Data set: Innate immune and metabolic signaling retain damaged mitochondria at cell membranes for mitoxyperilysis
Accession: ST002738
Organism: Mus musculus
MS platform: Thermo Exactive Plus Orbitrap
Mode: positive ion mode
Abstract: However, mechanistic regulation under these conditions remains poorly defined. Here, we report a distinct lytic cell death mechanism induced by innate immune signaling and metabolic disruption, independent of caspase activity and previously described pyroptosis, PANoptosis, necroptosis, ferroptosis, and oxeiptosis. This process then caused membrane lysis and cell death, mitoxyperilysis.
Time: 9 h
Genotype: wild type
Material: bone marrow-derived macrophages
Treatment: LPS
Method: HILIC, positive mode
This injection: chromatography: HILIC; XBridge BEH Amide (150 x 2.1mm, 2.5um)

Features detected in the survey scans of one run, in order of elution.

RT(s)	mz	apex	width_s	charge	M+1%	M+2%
750	548.2958	5.9e5	14	1	25	-
750	181.9986	3.6e5	109	-	-	-
750	183.9958	3.3e5	67	-	-	-
750	227.1750	2.9e5	17	-	-	-
752	139.0501	1.1e6	21	-	-	-
752	353.1155	9.9e5	24	1	17	-
752	363.2883	9.1e5	12	1	27	-
752	267.2061	2.4e5	10	-	-	-
755	87.0440	7.6e5	160	-	-	-
757	361.2727	2.1e6	10	-	-	-
757	621.3002	9.9e5	10	1	35	-
757	166.0722	6.6e5	19	-	-	-
757	643.2832	5.2e5	10	-	-	-
757	603.2919	3.9e5	12	-	-	-
757	195.1143	3.0e5	52	-	-	-
760	202.1072	1.9e6	21	1	9	-
760	242.0993	1.3e6	19	-	-	-
760	97.0759	1.0e6	12	-	-	-
760	281.1157	4.8e5	26	-	-	-
760	90.0629	3.7e5	19	-	-	-
760	90.0549	3.2e5	24	-	-	-
762	367.1713	1.5e6	14	1	18	-
762	88.1120	1.2e6	12	-	-	-
762	184.0966	7.8e5	21	-	-	-
762	498.2819	5.4e5	14	-	-	-
762	203.0149	2.6e5	19	-	-	-
762	321.1929	2.5e5	12	-	-	-
764	260.1849	1.1e6	14	-	-	-
764	337.2727	3.4e5	9	-	-	-
764	645.2971	3.0e5	12	-	-	-
767	172.1461	3.5e6	9	1	7	-
767	601.3335	3.4e6	9	1	32	-
767	280.2142	2.5e6	9	1	12	30
767	623.3144	2.2e6	9	-	-	-
767	136.1120	2.0e6	9	-	-	-
767	159.0512	1.9e6	24	-	-	-
767	153.1385	1.7e6	12	1	10	-
767	341.3039	1.4e6	9	1	22	-
767	116.0454	8.0e5	24	-	-	-
767	170.1413	7.8e5	9	-	-	-
767	152.0566	6.5e5	24	-	-	-
767	181.0330	4.3e5	21	-	-	-
767	391.1753	4.0e5	12	-	-	-
767	298.1137	3.9e5	29	-	-	-
767	313.2728	3.6e5	7	-	-	-
767	185.1282	2.4e5	19	-	-	-
769	581.3071	3.0e6	12	1	30	-
769	599.3179	1.1e6	9	1	31	-
769	587.3542	9.5e5	9	-	-	-
769	180.0765	3.5e5	19	-	-	-
769	126.0661	3.0e5	26	-	-	-
769	138.0661	2.6e5	19	-	-	-
769	342.2377	2.6e5	33	-	-	-
772	157.1335	2.0e6	12	1	8	-
772	172.1564	1.7e6	10	-	-	-
772	318.1802	8.1e5	14	1	20	-
772	155.1541	6.0e5	12	-	-	-
772	167.0637	5.0e5	14	-	-	-
774	274.0914	2.3e6	14	1	11	-
774	83.0854	1.9e6	232	1	7	-
774	292.1019	1.2e6	14	1	11	-
774	585.3387	8.9e5	10	-	-	-
774	700.5695	5.6e5	12	1	46	-
774	520.5082	3.5e5	10	-	-	-
774	311.2572	2.8e5	12	-	-	-
774	862.6212	2.7e5	10	-	-	-
774	682.5586	2.4e5	10	-	-	-
776	143.1178	2.3e6	12	1	8	-
776	213.1959	1.1e6	12	-	-	-
776	588.3548	4.6e5	14	2	61	-
776	169.1334	3.8e5	14	-	-	-
776	579.3481	3.2e5	10	-	-	-
776	132.1382	2.6e5	10	-	-	-
779	377.1445	1.5e6	12	1	18	-
779	172.9562	1.4e6	12	-	-	-
779	98.5120	1.3e6	10	-	-	-
779	125.1073	1.3e6	14	-	-	-
779	555.2915	1.2e6	10	-	-	-
779	197.0006	1.1e6	12	-	-	-
779	110.0200	9.2e5	12	-	-	-
779	174.9533	3.8e5	19	-	-	-
779	173.9847	3.6e5	17	-	-	-
779	184.9329	3.4e5	19	-	-	-
779	239.2113	3.3e5	12	-	-	-
779	151.0056	3.0e5	48	-	-	-
781	279.1696	2.8e6	19	1	14	-
781	129.1021	2.8e6	14	1	6	-
781	259.1031	2.6e6	24	1	8	-
781	127.0614	6.0e5	24	-	-	-
781	243.1334	2.5e5	17	-	-	-
784	221.1694	3.9e5	12	-	-	-
786	187.1439	1.4e6	12	-	-	-
786	265.1540	1.4e6	31	-	-	-
786	246.2058	1.2e6	19	1	13	-
786	272.1849	6.1e5	7	-	-	-
786	153.0480	4.4e5	10	-	-	-
786	528.1793	2.6e5	17	-	-	-
788	253.1904	3.6e5	14	-	-	-
791	110.0348	6.8e5	29	-	-	-
791	225.1957	5.6e5	9	-	-	-
791	162.0582	3.7e5	88	-	-	-
791	172.1694	3.6e5	9	-	-	-
793	314.1450	2.6e6	33	1	14	-
793	441.2446	1.9e6	9	-	-	-
793	246.1887	9.7e5	26	-	-	-
793	433.3302	4.8e5	246	-	-	-
793	286.1502	3.8e5	14	-	-	-
793	307.2665	3.1e5	9	-	-	-
793	267.1672	3.1e5	28	-	-	-
793	720.0166	2.2e5	45	-	-	-
795	228.0974	1.1e6	14	-	-	-
795	496.1779	1.0e6	12	-	-	-
795	139.0461	7.1e5	33	-	-	-
795	297.1258	5.3e5	31	-	-	-
795	328.1373	4.9e5	31	-	-	-
795	137.0284	4.6e5	26	-	-	-
795	137.1072	3.7e5	28	-	-	-
795	137.0900	2.9e5	26	-	-	-
795	137.0251	2.9e5	12	-	-	-
795	137.0672	2.4e5	23	-	-	-
798	86.0963	2.4e6	9	-	-	-
798	368.1726	1.3e6	26	1	17	-
798	100.1120	1.2e6	14	-	-	-
800	137.0029	9.8e5	12	-	-	-
800	197.1647	3.0e5	12	-	-	-
800	285.2165	2.3e5	14	-	-	-
802	266.1380	1.1e6	9	-	-	-
802	184.1694	7.4e5	14	-	-	-
802	160.0755	7.3e5	7	-	-	-
802	137.0610	4.2e5	33	-	-	-
802	102.0912	3.1e5	23	-	-	-
802	120.0807	2.9e5	36	-	-	-
805	138.1275	2.1e6	12	-	-	-
805	204.1493	3.6e5	85	-	-	-
805	120.0192	2.8e5	31	-	-	-
805	84.0807	2.3e5	26	-	-	-
807	170.1286	3.0e6	14	1	7	-
807	119.0351	1.7e6	14	-	-	-
807	559.3434	1.4e6	12	1	28	-
807	123.1167	9.2e5	12	-	-	-
807	137.0626	7.0e5	16	-	-	-
807	186.1618	6.7e5	7	-	-	-
807	336.1365	6.6e5	16	-	-	-
807	137.0275	6.3e5	23	-	-	-
807	141.1021	4.4e5	19	-	-	-
807	112.0756	4.0e5	12	-	-	-
807	158.0810	2.6e5	16	-	-	-
807	137.0006	2.5e5	19	-	-	-
807	204.1227	2.4e5	12	-	-	-
809	185.1283	7.2e5	19	-	-	-
809	158.0730	6.9e5	21	-	-	-
809	206.1748	6.6e5	9	-	-	-
809	130.1225	2.3e5	9	-	-	-
812	137.0032	1.5e6	23	-	-	-
812	415.2103	4.6e5	12	-	-	-
812	90.0629	4.1e5	45	-	-	-
812	473.2636	3.0e5	12	-	-	-
814	244.1537	7.1e5	12	-	-	-
814	720.9477	3.3e5	26	1	34	-
814	733.9559	3.1e5	26	-	-	-
816	559.1493	3.1e6	9	1	22	-
816	119.0351	2.1e6	9	1	6	-
816	270.0850	1.4e6	33	-	-	-
816	267.0717	1.4e6	31	1	12	-
816	281.1158	1.0e6	9	-	-	-
816	285.0821	9.5e5	33	-	-	-
816	307.0430	6.1e5	7	-	-	-
816	513.2660	3.4e5	16	-	-	-
816	465.3443	3.2e5	9	-	-	-
816	67.0290	2.9e5	30	-	-	-
816	133.0492	2.5e5	31	-	-	-
819	173.1647	1.2e6	9	-	-	-
819	819.2849	6.6e5	12	1	30	-
819	700.8827	4.9e5	12	2	96	-
819	711.8739	3.0e5	14	2	72	-
821	678.9005	3.3e6	14	2	74	-
821	274.0914	1.6e6	14	1	14	-
821	157.1334	1.5e6	12	-	-	-
821	292.1019	1.2e6	17	1	11	-
821	689.8915	1.2e6	12	2	83	-
821	669.8966	8.0e5	10	2	62	-
821	680.8861	5.3e5	12	2	110	-
821	164.1390	2.3e5	77	-	-	-
824	105.1039	2.0e6	14	-	-	-
824	448.0498	1.5e6	82	-	-	-
824	393.0495	1.3e6	87	-	-	-
824	499.0562	8.0e5	24	-	-	-
824	501.0531	6.9e5	24	-	-	-
824	395.0465	6.6e5	89	-	-	-
824	389.0553	6.0e5	87	-	-	-
824	450.0469	5.7e5	68	-	-	-
824	104.1179	4.6e5	10	-	-	-
824	60.0809	4.2e5	17	-	-	-
824	503.0502	2.9e5	21	-	-	-
824	351.1305	2.6e5	12	-	-	-
824	721.0524	2.5e5	75	-	-	-
824	146.1175	2.3e5	26	-	-	-
826	713.0644	3.2e6	87	-	-	-
826	711.0673	3.0e6	87	-	-	-
826	715.0614	2.7e6	87	-	-	-
826	444.0557	1.9e6	84	-	-	-
826	717.0585	1.5e6	87	1	8	48
826	709.0702	1.4e6	87	-	-	-
826	391.0524	1.3e6	87	-	-	-
826	136.0755	7.2e5	14	-	-	-
826	552.0598	3.2e5	21	-	-	-
826	721.4495	2.4e5	26	-	-	-
828	446.0528	2.1e6	84	-	-	-
828	442.0586	7.5e5	84	-	-	-
828	497.0591	5.9e5	24	-	-	-
828	614.3801	2.8e5	26	-	-	-
831	533.8572	3.7e5	29	-	-	-
831	368.1595	3.4e5	14	-	-	-
833	127.1229	4.9e5	12	-	-	-
836	309.1372	7.7e5	7	-	-	-
836	199.1804	4.6e5	12	-	-	-
836	84.0807	2.9e5	30	-	-	-
838	265.1541	2.7e6	14	1	14	-
838	342.0433	2.7e6	101	-	-	-
838	285.0462	2.2e6	77	-	-	-
838	287.0433	1.5e6	77	-	-	-
838	283.0492	1.3e6	101	-	-	-
838	344.0403	6.0e5	101	-	-	-
838	117.1022	5.8e5	10	-	-	-
838	187.0534	4.2e5	30	-	-	-
838	230.0461	3.7e5	56	-	-	-
838	310.1310	2.4e5	24	-	-	-
840	289.0403	4.4e5	99	-	-	-
840	524.3501	3.3e5	29	2	73	-
843	304.1648	1.9e6	12	1	14	-
843	181.0374	1.2e6	101	-	-	-
843	116.0818	1.1e6	10	-	-	-
843	339.0463	2.5e5	87	-	-	-
845	533.3555	5.3e5	29	1	29	-
848	120.1018	1.6e6	17	-	-	-
848	102.0913	9.4e5	12	-	-	-
848	221.0918	4.9e5	16	-	-	-
848	296.9921	4.5e5	7	-	-	-
848	220.0825	3.2e5	12	-	-	-
848	461.2532	2.9e5	14	-	-	-
848	157.0761	2.5e5	12	-	-	-
848	245.1894	2.4e5	82	-	-	-
850	334.1123	2.5e6	12	1	12	-
850	164.1281	1.5e6	9	-	-	-
850	150.1124	1.5e6	7	-	-	-
850	193.1698	1.4e6	39	-	-	-
850	116.1069	1.4e6	35	1	8	-
850	87.0916	1.1e6	37	-	-	-
850	118.1226	1.1e6	12	-	-	-
850	91.0539	6.5e5	7	-	-	-
850	862.6212	4.8e5	14	1	69	-
850	515.1689	3.7e5	14	-	-	-
852	236.0946	2.0e6	39	1	12	-
852	170.0598	1.8e6	14	1	10	-
852	245.0585	1.8e6	16	-	-	-
852	102.1277	1.6e6	35	-	-	-
852	130.0650	1.3e6	11	-	-	-
852	111.0916	1.1e6	44	-	-	-
852	129.1022	1.0e6	9	-	-	-
852	296.9928	9.4e5	9	-	-	-
852	143.0727	8.6e5	14	-	-	-
852	93.0698	8.4e5	7	-	-	-
852	113.1072	7.9e5	44	-	-	-
852	70.0651	7.5e5	34	-	-	-
852	206.0940	7.1e5	11	-	-	-
852	496.1654	6.1e5	12	-	-	-
852	142.0651	5.6e5	11	-	-	-
852	294.9923	5.5e5	14	-	-	-
852	146.9802	5.3e5	39	-	-	-
852	780.9315	5.0e5	9	-	-	-
852	227.0787	4.7e5	11	-	-	-
852	160.0755	4.7e5	14	-	-	-
852	96.0807	4.5e5	32	-	-	-
852	117.0567	3.8e5	14	-	-	-
852	160.0426	3.6e5	35	-	-	-
852	298.9889	3.6e5	14	-	-	-
852	115.1229	3.6e5	39	-	-	-
852	404.2348	3.4e5	293	-	-	-
852	142.0321	3.2e5	16	-	-	-
852	204.0687	3.1e5	35	-	-	-
852	115.0538	2.9e5	16	-	-	-
852	712.0643	2.9e5	72	-	-	-
852	234.0402	2.6e5	87	-	-	-
852	88.0869	2.4e5	19	-	-	-
852	716.0581	2.3e5	61	-	-	-
854	131.1178	3.3e6	11	-	-	-
854	72.0808	3.0e6	39	1	4	-
854	255.9815	2.4e6	16	1	8	29
854	263.1417	2.3e6	11	1	12	-
854	113.0538	1.4e6	9	-	-	-
854	261.9745	1.1e6	14	-	-	-
854	166.0296	9.9e5	9	-	-	-
854	239.2477	6.7e5	9	-	-	-
854	423.0607	6.6e5	11	-	-	-
854	189.0678	6.5e5	14	-	-	-
854	250.0609	4.2e5	23	-	-	-
854	153.0755	4.1e5	16	-	-	-
854	166.0620	4.0e5	9	-	-	-
854	198.2089	3.9e5	25	-	-	-
854	271.2049	3.1e5	299	-	-	-
854	104.0617	3.0e5	14	-	-	-
854	178.0160	3.0e5	11	-	-	-
854	99.0440	2.7e5	20	-	-	-
854	259.2049	2.7e5	230	-	-	-
854	74.0235	2.6e5	11	-	-	-
854	175.0574	2.5e5	16	-	-	-
854	117.1385	2.5e5	27	-	-	-
857	107.0490	2.9e6	14	1	10	-
857	121.0777	2.0e6	14	-	-	-
857	167.0833	2.0e6	14	-	-	-
857	91.0540	1.9e6	11	-	-	-
857	88.0756	1.7e6	47	-	-	-
857	282.0263	1.6e6	18	1	15	32
857	77.0383	1.5e6	14	-	-	-
857	129.1385	1.4e6	23	-	-	-
857	190.0861	1.0e6	14	-	-	-
857	119.0729	9.6e5	14	-	-	-
857	128.0527	9.1e5	20	-	-	-
857	105.0698	7.5e5	11	-	-	-
857	79.0541	6.8e5	14	-	-	-
857	309.1258	5.6e5	34	-	-	-
857	147.0106	5.6e5	23	-	-	-
857	121.0646	5.4e5	14	-	-	-
857	148.0755	5.3e5	14	-	-	-
857	206.0843	5.3e5	23	-	-	-
857	222.0298	5.1e5	25	-	-	-
857	88.0635	4.9e5	75	-	-	-
857	145.1698	4.4e5	25	-	-	-
857	158.1650	4.4e5	25	-	-	-
857	165.0213	4.2e5	23	-	-	-
857	487.1775	4.2e5	18	-	-	-
857	90.0630	4.1e5	51	-	-	-
857	148.0426	4.0e5	23	-	-	-
857	707.0731	3.8e5	91	-	-	-
857	297.0077	3.6e5	16	-	-	-
857	208.1004	3.5e5	11	-	-	-
857	301.0044	3.0e5	14	-	-	-
857	170.0810	2.9e5	39	-	-	-
857	425.0565	2.8e5	11	-	-	-
857	140.1069	2.7e5	39	-	-	-
857	245.0893	2.7e5	23	-	-	-
857	103.9555	2.5e5	28	-	-	-
859	134.1174	1.9e6	9	-	-	-
859	144.9821	1.2e6	37	-	-	-
859	166.1425	8.4e5	16	-	-	-
859	189.0576	7.2e5	25	-	-	-
859	299.0083	7.0e5	14	-	-	-
859	118.0862	6.7e5	58	-	-	-
859	115.9574	6.0e5	32	-	-	-
859	232.0432	5.9e5	89	-	-	-
859	156.9839	4.3e5	30	-	-	-
859	112.1119	3.6e5	23	-	-	-
859	166.1092	3.5e5	9	-	-	-
859	178.0531	3.4e5	42	-	-	-
859	105.0900	3.1e5	51	-	-	-
859	71.0370	2.8e5	51	-	-	-
859	89.1072	2.6e5	23	-	-	-
859	190.0529	2.5e5	20	-	-	-
859	196.9094	2.4e5	27	-	-	-
861	814.9815	1.1e6	16	2	96	-
861	176.0374	8.1e5	25	-	-	-
861	800.9655	5.6e5	9	2	75	-
861	389.0760	5.2e5	16	-	-	-
861	223.0138	3.5e5	25	-	-	-
861	714.0612	3.5e5	75	-	-	-
861	841.9394	3.3e5	14	1	85	-
861	733.9550	2.9e5	14	-	-	-
861	217.0637	2.8e5	14	-	-	-
861	269.0947	2.8e5	18	-	-	-
861	391.0722	2.8e5	18	-	-	-
861	397.0436	2.6e5	84	-	-	-
861	298.0959	2.4e5	30	-	-	-
863	295.1643	3.4e6	14	1	18	-
863	263.1383	2.6e6	14	1	16	-
863	126.1025	2.1e6	14	-	-	-
863	209.0917	8.3e5	14	-	-	-
863	191.0482	6.0e5	16	-	-	-
863	109.0759	5.7e5	11	-	-	-
863	114.0661	4.5e5	39	-	-	-
863	182.0480	4.5e5	9	-	-	-
863	773.9417	3.8e5	9	2	72	-
863	787.9570	3.0e5	11	-	-	-
863	104.0705	2.3e5	16	-	-	-
863	825.9716	2.3e5	9	-	-	-
866	221.9974	3.5e6	14	1	7	36
866	263.0237	2.7e6	14	-	-	-
866	433.2468	1.7e6	11	-	-	-
866	355.0919	1.6e6	9	-	-	-
866	144.0654	1.5e6	14	-	-	-
866	133.0988	1.4e6	14	-	-	-
866	222.0968	1.2e6	11	-	-	-
866	357.0880	9.1e5	9	-	-	-
866	265.0207	8.0e5	11	-	-	-
866	801.9733	7.1e5	14	2	91	-
866	227.9904	6.7e5	14	-	-	-
866	319.1152	6.1e5	9	-	-	-
866	520.5081	5.7e5	9	-	-	-
866	353.0914	5.1e5	9	-	-	-
866	302.2065	4.9e5	11	-	-	-
866	89.5067	4.1e5	27	-	-	-
